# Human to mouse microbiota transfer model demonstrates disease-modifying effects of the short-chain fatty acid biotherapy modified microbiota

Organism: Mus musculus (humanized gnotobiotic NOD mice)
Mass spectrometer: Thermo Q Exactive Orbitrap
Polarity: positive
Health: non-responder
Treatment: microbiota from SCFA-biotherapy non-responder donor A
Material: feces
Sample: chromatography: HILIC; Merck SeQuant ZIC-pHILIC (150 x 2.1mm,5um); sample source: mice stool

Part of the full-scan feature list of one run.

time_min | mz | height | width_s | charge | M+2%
12.74 | 299.160 | 2.0e6 | 13 | - | -
12.74 | 349.161 | 1.8e6 | 28 | - | -
12.74 | 247.166 | 1.7e6 | 13 | - | -
12.74 | 221.122 | 1.7e6 | 30 | - | -
12.74 | 272.161 | 1.3e6 | 45 | - | -
12.74 | 422.166 | 1.1e6 | 11 | - | -
12.74 | 289.206 | 1.0e6 | 13 | - | -
12.76 | 472.281 | 4.9e6 | 39 | - | -
12.76 | 242.114 | 3.4e6 | 16 | - | -
12.76 | 259.092 | 3.3e6 | 22 | - | -
12.76 | 365.173 | 3.2e6 | 15 | - | -
12.76 | 299.136 | 2.7e6 | 14 | - | -
12.76 | 361.110 | 1.6e6 | 23 | - | -
12.77 | 186.113 | 3.6e6 | 15 | - | -
12.79 | 398.157 | 3.7e6 | 21 | - | -
12.79 | 210.113 | 3.7e6 | 21 | - | -
12.79 | 421.163 | 1.7e6 | 14 | - | -
12.79 | 159.096 | 1.1e6 | 15 | - | -
12.80 | 198.088 | 4.3e6 | 18 | - | -
12.80 | 116.088 | 2.8e6 | 10 | - | -
12.80 | 356.155 | 2.5e6 | 25 | - | -
12.80 | 245.063 | 1.1e6 | 29 | - | -
12.82 | 288.203 | 4.4e6 | 22 | - | -
12.82 | 292.139 | 3.8e6 | 44 | - | -
12.82 | 189.088 | 1.7e6 | 30 | - | -
12.82 | 215.053 | 1.2e6 | 24 | - | -
12.82 | 396.187 | 1.2e6 | 21 | - | -
12.82 | 262.118 | 1.1e6 | 12 | - | -
12.82 | 176.603 | 1.1e6 | 12 | - | -
12.82 | 411.224 | 1.0e6 | 30 | - | -
12.83 | 426.210 | 2.0e6 | 15 | - | -
12.83 | 143.082 | 1.6e6 | 16 | - | -
12.83 | 371.107 | 1.3e6 | 15 | - | -
12.83 | 382.170 | 1.2e6 | 8 | - | -
12.83 | 157.080 | 1.2e6 | 14 | - | -
12.85 | 267.098 | 5.3e6 | 16 | - | -
12.85 | 337.161 | 1.2e6 | 27 | - | -
12.86 | 331.115 | 2.1e6 | 25 | - | -
12.86 | 432.149 | 1.9e6 | 18 | - | -
12.86 | 218.041 | 1.1e6 | 15 | - | -
12.88 | 246.097 | 3.4e6 | 35 | - | -
12.88 | 317.219 | 3.4e6 | 21 | - | -
12.88 | 260.197 | 2.7e6 | 15 | - | -
12.89 | 226.082 | 1.7e6 | 19 | - | -
12.89 | 455.235 | 1.6e6 | 9 | - | -
12.89 | 417.198 | 1.3e6 | 13 | - | -
12.91 | 256.118 | 4.0e6 | 16 | - | -
12.91 | 322.672 | 3.3e6 | 13 | 2 | -
12.91 | 410.166 | 2.4e6 | 22 | - | -
12.91 | 427.183 | 2.1e6 | 6 | - | -
12.91 | 391.187 | 2.0e6 | 15 | - | -
12.91 | 346.111 | 2.0e6 | 16 | - | -
12.91 | 234.918 | 1.8e6 | 64 | - | -
12.91 | 344.193 | 1.8e6 | 5 | - | -
12.91 | 160.077 | 1.6e6 | 6 | - | -
12.91 | 275.074 | 1.3e6 | 24 | - | -
12.91 | 347.181 | 1.3e6 | 25 | - | -
12.91 | 465.724 | 1.2e6 | 14 | - | -
12.91 | 366.139 | 1.2e6 | 16 | - | -
12.91 | 309.108 | 1.2e6 | 33 | - | -
12.91 | 414.139 | 1.1e6 | 15 | - | -
12.91 | 146.165 | 1.1e6 | 52 | - | -
12.92 | 174.087 | 2.4e6 | 14 | - | -
12.92 | 400.218 | 1.1e6 | 16 | - | -
12.94 | 188.103 | 3.7e6 | 23 | - | -
12.94 | 237.097 | 1.8e6 | 21 | - | -
12.94 | 129.102 | 1.8e6 | 15 | - | -
12.94 | 329.134 | 1.5e6 | 29 | - | -
12.94 | 287.094 | 1.2e6 | 13 | - | -
12.94 | 272.076 | 1.1e6 | 42 | - | -
12.94 | 393.188 | 1.1e6 | 24 | - | -
12.94 | 253.119 | 1.1e6 | 27 | - | -
12.94 | 353.170 | 1.1e6 | 77 | - | -
12.94 | 159.113 | 1.0e6 | 7 | - | -
12.96 | 218.139 | 4.7e6 | 20 | - | -
12.96 | 227.064 | 3.4e6 | 15 | - | -
12.96 | 350.096 | 2.0e6 | 16 | - | -
12.96 | 248.125 | 1.6e6 | 18 | - | -
12.96 | 261.108 | 1.3e6 | 32 | - | -
12.96 | 471.192 | 1.1e6 | 39 | - | -
12.96 | 329.084 | 1.1e6 | 36 | - | -
12.96 | 320.104 | 1.1e6 | 46 | - | -
12.97 | 475.326 | 3.8e6 | 170 | - | -
12.97 | 202.108 | 2.5e6 | 35 | - | -
12.97 | 352.160 | 1.9e6 | 22 | - | -
12.97 | 397.122 | 1.9e6 | 20 | - | -
12.97 | 275.136 | 1.7e6 | 16 | - | -
12.97 | 208.181 | 1.5e6 | 55 | - | -
12.97 | 234.109 | 1.4e6 | 27 | - | -
12.97 | 316.139 | 1.3e6 | 31 | - | -
12.97 | 176.084 | 1.1e6 | 6 | - | -
12.97 | 227.139 | 1.1e6 | 14 | - | -
12.99 | 329.171 | 2.0e6 | 22 | - | -
12.99 | 214.119 | 1.7e6 | 40 | - | -
12.99 | 273.108 | 1.7e6 | 18 | - | -
12.99 | 319.162 | 1.4e6 | 14 | - | -
12.99 | 300.121 | 1.3e6 | 35 | - | -
12.99 | 248.075 | 1.3e6 | 20 | - | -
12.99 | 398.192 | 1.3e6 | 18 | - | -
12.99 | 417.188 | 1.3e6 | 26 | - | -
